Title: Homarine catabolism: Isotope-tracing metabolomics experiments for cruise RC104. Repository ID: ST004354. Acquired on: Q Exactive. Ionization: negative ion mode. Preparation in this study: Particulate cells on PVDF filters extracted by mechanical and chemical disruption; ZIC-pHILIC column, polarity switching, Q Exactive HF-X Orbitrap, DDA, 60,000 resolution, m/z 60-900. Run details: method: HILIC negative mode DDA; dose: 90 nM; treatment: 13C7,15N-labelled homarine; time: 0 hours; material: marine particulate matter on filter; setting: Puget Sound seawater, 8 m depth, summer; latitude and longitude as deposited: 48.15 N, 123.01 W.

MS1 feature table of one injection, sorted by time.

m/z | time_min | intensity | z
94.0285 | 2.81 | 2.7e4 | -
101.0343 | 2.81 | 1.5e4 | -
133.9435 | 2.83 | 1.2e4 | -
61.0027 | 2.85 | 1.6e4 | -
61.0203 | 2.85 | 1.2e4 | -
94.9638 | 2.85 | 1.2e4 | -
159.0665 | 2.87 | 3.2e4 | -
98.0346 | 2.87 | 1.6e4 | -
131.0350 | 2.89 | 4.2e4 | -
133.0396 | 2.89 | 1.9e4 | -
146.0348 | 2.89 | 1.8e4 | -
178.9020 | 2.89 | 1.8e4 | -
162.0775 | 2.89 | 1.3e4 | -
229.0379 | 2.89 | 1.2e4 | -
125.9935 | 2.91 | 1.9e4 | -
61.0167 | 2.94 | 7.6e4 | -
212.2361 | 2.94 | 2.2e4 | -
195.9051 | 2.94 | 2.0e4 | -
153.0310 | 2.94 | 1.8e4 | -
132.0191 | 2.94 | 1.5e4 | -
141.0002 | 2.96 | 7.8e4 | -
61.0363 | 2.96 | 3.1e4 | -
87.0074 | 2.96 | 1.3e4 | -
355.1870 | 2.98 | 1.2e4 | -
211.2787 | 3.00 | 5.4e4 | -
113.0231 | 3.02 | 1.5e4 | -
136.0504 | 3.05 | 7.5e4 | -
131.0351 | 3.05 | 6.9e4 | -
118.0398 | 3.05 | 6.1e4 | -
159.0666 | 3.05 | 5.0e4 | -
125.0344 | 3.05 | 4.8e4 | -
171.0665 | 3.05 | 4.4e4 | -
157.0510 | 3.05 | 4.3e4 | -
119.0602 | 3.05 | 3.0e4 | -
177.0772 | 3.05 | 2.8e4 | -
90.0084 | 3.05 | 2.6e4 | -
172.0618 | 3.05 | 2.4e4 | -
119.0238 | 3.05 | 2.2e4 | -
95.0601 | 3.05 | 1.7e4 | -
108.0384 | 3.05 | 1.6e4 | -
84.0441 | 3.05 | 1.5e4 | -
152.9853 | 3.05 | 1.4e4 | -
107.0367 | 3.05 | 1.3e4 | -
128.0341 | 3.05 | 1.2e4 | -
216.0883 | 3.05 | 1.2e4 | -
101.0343 | 3.05 | 1.2e4 | -
107.0238 | 3.07 | 5.8e4 | -
163.0615 | 3.07 | 4.7e4 | -
95.0237 | 3.07 | 4.6e4 | -
97.0394 | 3.07 | 4.0e4 | -
162.0662 | 3.07 | 3.2e4 | -
101.0231 | 3.07 | 1.2e4 | -
294.1789 | 3.09 | 1.2e4 | -
126.9859 | 3.11 | 4.0e4 | -
125.8986 | 3.13 | 1.6e4 | -
212.3614 | 3.13 | 1.5e4 | -
63.9912 | 3.13 | 1.2e4 | -
133.0507 | 3.15 | 3.0e4 | -
167.9307 | 3.18 | 4.5e4 | -
100.9448 | 3.18 | 3.4e4 | -
125.8984 | 3.20 | 1.3e4 | -
127.0024 | 3.22 | 1.2e4 | -
76.9867 | 3.25 | 2.6e4 | -
154.9463 | 3.25 | 1.3e4 | -
133.0507 | 3.27 | 3.2e4 | -
135.0347 | 3.27 | 1.3e4 | -
207.9443 | 3.29 | 1.2e4 | -
61.1150 | 3.33 | 8.0e4 | -
145.0508 | 3.33 | 7.7e4 | -
163.0615 | 3.33 | 5.0e4 | -
211.2789 | 3.33 | 5.0e4 | -
175.0616 | 3.33 | 2.9e4 | -
138.0297 | 3.33 | 1.6e4 | -
141.0002 | 3.38 | 6.8e4 | -
117.0544 | 3.40 | 2.3e4 | -
272.0184 | 3.40 | 1.8e4 | -
236.1243 | 3.40 | 1.5e4 | -
126.9038 | 3.40 | 1.3e4 | -
61.0168 | 3.42 | 7.9e4 | -
138.9404 | 3.42 | 1.4e4 | -
211.7863 | 3.44 | 1.7e4 | -
129.0545 | 3.46 | 5.1e4 | -
151.0059 | 3.46 | 2.9e4 | -
111.0438 | 3.46 | 1.2e4 | -
131.0351 | 3.48 | 8.5e4 | -
150.0662 | 3.48 | 7.8e4 | -
108.0554 | 3.48 | 4.5e4 | -
175.0616 | 3.48 | 3.3e4 | -
149.0458 | 3.48 | 2.9e4 | -
196.9098 | 3.48 | 2.6e4 | -
133.0589 | 3.48 | 2.0e4 | -
135.0552 | 3.48 | 1.8e4 | -
150.0298 | 3.48 | 1.8e4 | -
80.9155 | 3.50 | 3.3e4 | -
126.9517 | 3.50 | 1.8e4 | -
195.9051 | 3.52 | 1.5e4 | -
483.3183 | 3.55 | 1.6e4 | -
212.1240 | 3.55 | 1.5e4 | -
118.0398 | 3.57 | 7.5e4 | -
133.0508 | 3.57 | 6.9e4 | -
